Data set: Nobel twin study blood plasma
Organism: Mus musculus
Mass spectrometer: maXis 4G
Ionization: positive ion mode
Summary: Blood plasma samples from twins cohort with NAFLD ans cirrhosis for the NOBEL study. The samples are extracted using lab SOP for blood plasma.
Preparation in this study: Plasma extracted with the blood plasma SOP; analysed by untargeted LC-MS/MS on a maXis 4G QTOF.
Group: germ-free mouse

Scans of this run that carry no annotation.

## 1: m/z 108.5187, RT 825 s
87.006 100
96.010 68
78.001 26
95.014 21
86.008 12
98.013 9
105.017 8
82.997 8
88.024 6
76.999 5

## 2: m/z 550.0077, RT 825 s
526.993 100
133.972 30
527.991 20
115.960 20
536.997 17
527.495 17
545.958 15
526.500 15
248.920 11
543.962 11

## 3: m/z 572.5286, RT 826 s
526.501 100
527.002 26
340.943 23
535.508 17
149.012 17
463.191 14
247.935 14
326.790 12
517.975 11
466.158 11

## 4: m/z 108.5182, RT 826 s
87.005 100
96.010 60
86.008 34
77.999 18
98.017 6
104.017 5
105.031 5
82.997 4
100.944 4
94.028 3

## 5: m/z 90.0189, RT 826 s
87.005 100
78.001 18
88.005 4
88.025 4
82.998 2
79.018 1

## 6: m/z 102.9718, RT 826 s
88.024 100
79.019 50
97.029 42
100.034 7
81.016 2
91.026 2
89.005 2
100.007 2
84.046 2
80.914 1

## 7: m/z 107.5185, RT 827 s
93.021 100
84.017 27
95.013 22
86.008 16
75.011 13
105.042 7
87.006 5
100.990 5
90.901 4
102.024 4

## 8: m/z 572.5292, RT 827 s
526.509 100
131.006 22
527.003 20
149.013 11
321.819 11
409.267 11
187.999 11
499.771 10
467.228 10
504.201 10

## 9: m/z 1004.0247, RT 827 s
943.994 100
944.987 31
785.700 13
849.900 12
746.746 11
729.680 9
663.066 9
863.381 8
839.087 8
823.183 8

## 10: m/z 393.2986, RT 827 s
393.301 100
234.848 19
293.936 14
323.887 13
182.953 12
102.952 12
285.878 12
210.074 12
352.857 12
195.027 11

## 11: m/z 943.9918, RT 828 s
943.995 100
622.032 12
481.132 9
704.152 8
937.891 8
535.273 8
621.998 8
721.211 8
680.047 7
589.617 7

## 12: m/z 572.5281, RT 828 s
526.507 100
527.001 57
164.987 41
131.002 37
547.517 25
265.819 23
330.335 22
485.151 22
527.509 21
175.990 20

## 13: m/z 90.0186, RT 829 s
87.005 100
78.000 17
88.005 6
88.025 4
82.998 2
87.035 2
86.020 1
83.998 1
77.015 1
86.006 1

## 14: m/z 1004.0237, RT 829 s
943.988 100
944.996 51
724.065 12
850.917 10
97.971 10
395.360 10
943.742 10
946.001 10
625.976 10
855.963 10

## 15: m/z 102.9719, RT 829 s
88.024 100
97.030 74
79.020 52
90.022 9
100.029 3
89.028 2
99.023 2
88.118 2
100.006 1
88.091 1

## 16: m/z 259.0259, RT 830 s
131.002 100
223.049 60
167.024 53
184.989 37
166.985 34
149.011 34
217.988 28
155.986 22
235.974 21
219.967 19

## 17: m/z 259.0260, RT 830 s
131.001 100
223.052 78
149.013 39
166.979 36
167.025 17
202.998 17
252.868 17
180.014 16
132.957 15
184.987 15

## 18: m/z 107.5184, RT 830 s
93.021 100
95.013 30
84.016 28
87.006 27
96.010 22
86.007 20
77.003 16
75.014 11
82.983 11
85.015 10

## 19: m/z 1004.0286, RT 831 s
943.986 100
922.000 15
944.978 13
646.335 8
743.219 8
454.140 8
525.275 8
832.655 8
783.536 7
425.834 7

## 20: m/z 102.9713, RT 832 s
88.024 100
97.029 61
79.019 56
89.022 2
98.032 2
80.017 2
99.024 2
100.032 1
87.959 1
83.930 1

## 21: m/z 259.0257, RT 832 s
223.050 100
131.003 70
149.013 43
184.989 33
166.985 27
247.968 17
217.989 16
186.989 15
225.887 15
203.862 14

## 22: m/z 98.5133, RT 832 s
87.006 100
96.009 27
88.006 12
97.009 11
78.000 10
90.951 9
87.108 7
95.074 6
95.011 5
80.951 4

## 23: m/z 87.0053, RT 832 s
84.016 100
82.980 40
87.004 36
75.012 31
80.015 24

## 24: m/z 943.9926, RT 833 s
943.995 100
279.330 11
883.018 11
220.941 9
514.810 8
413.506 8
621.685 8
274.858 8
114.961 7
857.319 7

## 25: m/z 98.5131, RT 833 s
96.010 100
87.005 87
86.008 18
82.997 11
97.012 8
90.950 6
89.890 6
95.012 5
77.999 4
87.095 3

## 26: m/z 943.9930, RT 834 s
943.987 100
653.358 18
563.295 15
396.835 15
505.901 14
771.578 14
726.678 13
695.744 13
623.032 12
651.669 12

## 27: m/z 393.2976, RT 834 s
393.303 100
222.949 14
307.997 12
329.348 11
182.968 10
282.831 10
296.893 10
348.996 10
264.875 9
192.911 9

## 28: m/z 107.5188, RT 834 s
93.022 100
86.008 35
84.016 32
75.010 21
87.004 17
94.010 13
95.013 13
101.987 9
96.028 9
96.968 8

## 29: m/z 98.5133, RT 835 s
87.004 100
96.010 63
78.000 11
90.948 10
88.006 6
97.010 5
95.013 5
88.934 4
88.998 4
96.109 4

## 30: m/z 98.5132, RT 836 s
87.005 100
96.010 31
97.010 17
78.001 11
88.024 7
83.000 7

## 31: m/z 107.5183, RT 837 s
93.021 100
95.012 24
96.011 23
84.016 22
86.008 21
87.004 8
75.012 7
77.002 7
85.008 6
94.025 6

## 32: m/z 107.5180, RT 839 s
84.016 100
93.021 67
95.014 51
87.005 41
102.026 33
86.010 29
82.000 13
88.932 13
80.940 10
79.053 8

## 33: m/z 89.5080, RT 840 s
87.005 100
77.999 15
86.006 5
82.998 4
79.019 4
78.999 2
87.033 2
82.000 2
88.003 2
81.937 1

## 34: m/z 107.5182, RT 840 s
93.022 100
102.027 30
86.007 30
96.011 25
84.017 23
95.088 18
81.939 18
97.019 17
85.008 15
105.016 15

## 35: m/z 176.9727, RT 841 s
131.002 100
128.951 92
149.013 74
158.963 55
176.972 32
84.959 31
167.021 26
141.960 19
107.010 15
154.943 13

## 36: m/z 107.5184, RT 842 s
93.021 100
96.010 36
84.016 25
95.012 21
87.006 20
88.932 13
75.012 10
86.026 10
86.007 8
89.938 8

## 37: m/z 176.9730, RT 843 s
149.014 100
131.003 90
128.952 57
113.964 14
171.944 13
117.935 12
141.959 12
146.960 11
155.031 11
176.975 10

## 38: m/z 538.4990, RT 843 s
498.493 100
507.498 59
494.178 21
469.463 21
146.976 18
337.337 17
526.994 16
422.779 16
509.994 16
240.270 15

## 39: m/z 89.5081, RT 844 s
87.005 100
79.020 13
78.001 7
86.012 7
88.003 4
82.992 4
80.941 2

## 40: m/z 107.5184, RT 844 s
93.022 100
84.016 49
95.016 22
97.010 17
88.008 15
75.011 12
82.000 12
87.005 11
88.954 11
104.021 8

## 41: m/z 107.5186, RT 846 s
93.021 100
86.007 50
95.010 20
102.027 19
90.009 16
96.009 16
75.014 15
81.986 15
94.024 14
84.016 14

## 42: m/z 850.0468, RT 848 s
808.001 100
850.053 27
808.994 14
809.023 13
807.942 10
675.976 5
810.008 5
677.657 4
227.928 4
389.944 4

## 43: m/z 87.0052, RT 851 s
87.006 100
84.016 29
75.011 26

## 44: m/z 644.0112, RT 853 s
644.011 100
286.804 12
584.053 10
444.301 9
522.416 9
306.974 8
610.496 8
605.702 8
472.956 7
301.936 7

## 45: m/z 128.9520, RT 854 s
128.952 100
77.005 11
78.998 11
118.970 10
82.067 10
85.946 9
124.083 9
83.013 8
88.917 8
116.037 8

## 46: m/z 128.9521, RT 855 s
128.951 100
88.972 11
106.942 10
106.115 9
126.042 9
104.038 8
100.076 8
120.027 7
85.931 7
88.933 7

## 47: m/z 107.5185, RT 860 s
93.022 100
88.932 56
105.032 15
98.013 14
100.945 14
105.932 14
78.995 13
75.013 13
96.010 12
89.942 6

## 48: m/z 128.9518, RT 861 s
128.952 100
97.030 34
89.060 30
111.969 30
77.007 28
118.010 24
83.056 22
82.063 21
117.036 21
111.081 18

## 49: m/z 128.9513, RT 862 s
128.949 100
118.945 30
125.003 20
86.960 19
117.008 19
105.097 17
86.017 17
106.993 16
110.957 14
97.008 12

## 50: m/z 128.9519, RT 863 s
128.950 100
88.968 14
88.953 10
120.027 10
90.949 10
112.029 8
100.074 8
93.021 8
94.028 7
78.998 7

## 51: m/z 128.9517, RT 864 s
128.952 100
111.969 22
86.966 15
119.038 14
87.003 14
113.962 11
84.043 11
82.067 10
106.945 10
83.083 10

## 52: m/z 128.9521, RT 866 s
128.952 100
87.019 16
115.028 12
119.037 12
111.969 10
113.949 10
106.964 9
118.967 9
85.066 8
118.945 8

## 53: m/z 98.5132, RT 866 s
87.006 100
96.011 96
78.000 43
97.002 15
86.009 13
90.947 10
96.128 9
84.958 8

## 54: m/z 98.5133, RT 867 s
87.005 100
96.009 43
78.000 37
82.998 14
79.020 10
78.984 5
88.002 2

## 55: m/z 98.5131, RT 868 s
87.005 100
96.009 30
78.000 16
95.028 6
77.986 5
80.941 5
97.001 5
88.005 3
90.001 2
95.012 1

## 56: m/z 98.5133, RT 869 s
96.011 100
87.006 57
78.001 48
83.086 10
88.008 9
80.981 8
96.997 7
95.004 4

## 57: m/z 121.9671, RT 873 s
121.968 100
103.957 12
116.966 11
88.024 9
104.994 8
81.933 6
95.016 6
112.029 6
104.011 6
113.962 6

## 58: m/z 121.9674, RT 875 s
121.967 100
88.024 20
103.954 10
119.052 9
89.025 8
80.932 6
79.017 6
113.948 6
90.948 6
109.005 6

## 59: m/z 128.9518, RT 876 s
128.952 100
89.940 19
111.064 17
114.042 15
107.017 15
127.037 14
83.053 13
96.959 13
110.960 13
88.954 12

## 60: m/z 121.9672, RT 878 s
121.966 100
88.024 17
103.958 12
79.019 12
104.009 9
113.963 5
